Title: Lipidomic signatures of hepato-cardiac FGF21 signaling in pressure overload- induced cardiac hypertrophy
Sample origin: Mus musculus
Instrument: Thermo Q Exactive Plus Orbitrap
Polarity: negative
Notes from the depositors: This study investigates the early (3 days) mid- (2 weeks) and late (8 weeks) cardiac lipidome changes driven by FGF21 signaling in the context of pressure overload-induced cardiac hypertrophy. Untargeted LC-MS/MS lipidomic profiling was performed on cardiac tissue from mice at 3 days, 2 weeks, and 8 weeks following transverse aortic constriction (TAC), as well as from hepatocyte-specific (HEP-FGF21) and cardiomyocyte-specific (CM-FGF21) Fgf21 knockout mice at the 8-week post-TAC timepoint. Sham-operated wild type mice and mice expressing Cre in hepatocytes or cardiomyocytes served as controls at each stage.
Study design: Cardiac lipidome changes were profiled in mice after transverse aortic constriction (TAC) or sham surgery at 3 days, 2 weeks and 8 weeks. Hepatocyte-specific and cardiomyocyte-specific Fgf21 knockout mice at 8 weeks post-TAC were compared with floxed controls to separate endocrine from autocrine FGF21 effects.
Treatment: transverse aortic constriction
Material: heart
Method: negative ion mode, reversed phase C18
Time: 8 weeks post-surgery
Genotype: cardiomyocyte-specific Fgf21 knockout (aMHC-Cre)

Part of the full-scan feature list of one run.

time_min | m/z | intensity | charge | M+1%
6.00 | 609.0380 | 7.4e4 | - | -
6.00 | 607.0590 | 6.9e4 | - | -
6.00 | 425.0254 | 6.8e4 | - | -
6.00 | 561.0370 | 6.6e4 | - | -
6.00 | 513.0185 | 6.1e4 | - | -
6.01 | 186.9977 | 1.5e5 | - | -
6.01 | 437.0235 | 9.4e4 | - | -
6.01 | 597.0553 | 6.7e4 | - | -
6.01 | 235.9304 | 6.7e4 | - | -
6.01 | 335.0138 | 6.2e4 | - | -
6.02 | 822.5664 | 1.6e5 | 1 | 48
6.02 | 716.5033 | 1.1e5 | - | -
6.02 | 529.0302 | 9.0e4 | - | -
6.02 | 235.1083 | 8.7e4 | - | -
6.02 | 202.9928 | 8.0e4 | - | -
6.02 | 487.0203 | 7.5e4 | - | -
6.02 | 340.8597 | 7.3e4 | - | -
6.02 | 230.9876 | 6.0e4 | - | -
6.03 | 814.5612 | 4.3e5 | 1 | 47
6.03 | 990.5539 | 1.9e5 | 1 | 67
6.03 | 778.5391 | 1.8e5 | 1 | 69
6.03 | 880.5891 | 1.7e5 | - | -
6.03 | 451.0394 | 1.3e5 | - | -
6.03 | 866.5477 | 1.3e5 | - | -
6.03 | 709.6470 | 1.3e5 | - | -
6.03 | 710.6505 | 9.6e4 | - | -
6.03 | 371.0151 | 9.0e4 | - | -
6.03 | 351.0088 | 8.9e4 | - | -
6.03 | 511.0397 | 8.4e4 | - | -
6.03 | 533.0424 | 8.3e4 | - | -
6.03 | 501.0363 | 8.1e4 | - | -
6.03 | 341.0040 | 7.7e4 | - | -
6.03 | 483.0456 | 7.6e4 | - | -
6.03 | 251.1400 | 7.5e4 | - | -
6.03 | 269.0019 | 7.4e4 | - | -
6.03 | 515.0147 | 7.0e4 | - | -
6.03 | 573.0369 | 6.7e4 | - | -
6.03 | 300.9917 | 6.7e4 | - | -
6.03 | 415.0579 | 6.6e4 | - | -
6.03 | 555.0468 | 6.4e4 | - | -
6.03 | 218.1292 | 6.4e4 | - | -
6.03 | 575.0527 | 6.4e4 | - | -
6.03 | 451.0024 | 6.1e4 | - | -
6.04 | 1025.5073 | 1.9e5 | - | -
6.04 | 419.0329 | 9.9e4 | - | -
6.04 | 413.0057 | 9.1e4 | - | -
6.04 | 197.0022 | 8.3e4 | - | -
6.04 | 238.9319 | 7.8e4 | - | -
6.04 | 589.0318 | 7.1e4 | - | -
6.04 | 707.0528 | 6.7e4 | - | -
6.04 | 429.0367 | 6.3e4 | - | -
6.05 | 245.0035 | 8.2e4 | - | -
6.05 | 230.9878 | 7.6e4 | - | -
6.05 | 697.0498 | 6.0e4 | - | -
6.07 | 893.5670 | 1.6e5 | 1 | 54
6.07 | 234.9290 | 1.2e5 | - | -
6.07 | 218.9879 | 1.1e5 | - | -
6.07 | 154.9728 | 1.1e5 | - | -
6.07 | 265.0105 | 6.4e4 | - | -
6.07 | 479.0335 | 6.3e4 | - | -
6.08 | 746.5048 | 1.4e5 | - | -
6.08 | 180.9723 | 1.4e5 | - | -
6.08 | 1026.5080 | 1.1e5 | - | -
6.08 | 174.9549 | 8.9e4 | - | -
6.08 | 341.8577 | 8.6e4 | - | -
6.08 | 268.9855 | 6.9e4 | - | -
6.08 | 336.9929 | 6.8e4 | - | -
6.08 | 166.0861 | 6.6e4 | - | -
6.08 | 485.0247 | 6.5e4 | - | -
6.08 | 356.9993 | 6.0e4 | - | -
6.09 | 158.8848 | 3.3e5 | - | -
6.09 | 186.1125 | 1.9e5 | - | -
6.09 | 1024.5078 | 1.3e5 | - | -
6.09 | 944.5637 | 1.2e5 | 1 | 54
6.09 | 838.5610 | 9.4e4 | - | -
6.09 | 405.0175 | 9.4e4 | - | -
6.09 | 342.8554 | 9.4e4 | - | -
6.09 | 543.0465 | 8.6e4 | - | -
6.09 | 283.0011 | 8.6e4 | - | -
6.09 | 417.0170 | 6.8e4 | - | -
6.09 | 760.5585 | 6.7e4 | - | -
6.09 | 675.0466 | 6.4e4 | - | -
6.10 | 838.5402 | 1.9e5 | 1 | 46
6.10 | 750.5092 | 1.3e5 | 1 | 46
6.10 | 229.0088 | 8.1e4 | - | -
6.10 | 321.0178 | 7.8e4 | - | -
6.10 | 162.9976 | 7.5e4 | - | -
6.10 | 469.0294 | 6.8e4 | - | -
6.11 | 193.9257 | 1.2e5 | - | -
6.11 | 355.0202 | 1.1e5 | - | -
6.11 | 332.9983 | 7.0e4 | - | -
6.13 | 221.1288 | 1.1e5 | - | -
6.13 | 353.0244 | 6.9e4 | - | -
6.13 | 597.0188 | 6.1e4 | - | -
6.13 | 267.0062 | 6.0e4 | - | -
6.14 | 747.6095 | 9.3e4 | - | -
6.14 | 836.5809 | 9.2e4 | - | -
6.15 | 843.5929 | 3.7e5 | 1 | 61
6.15 | 772.5303 | 1.9e5 | 1 | 53
6.15 | 814.5404 | 1.8e5 | 1 | 57
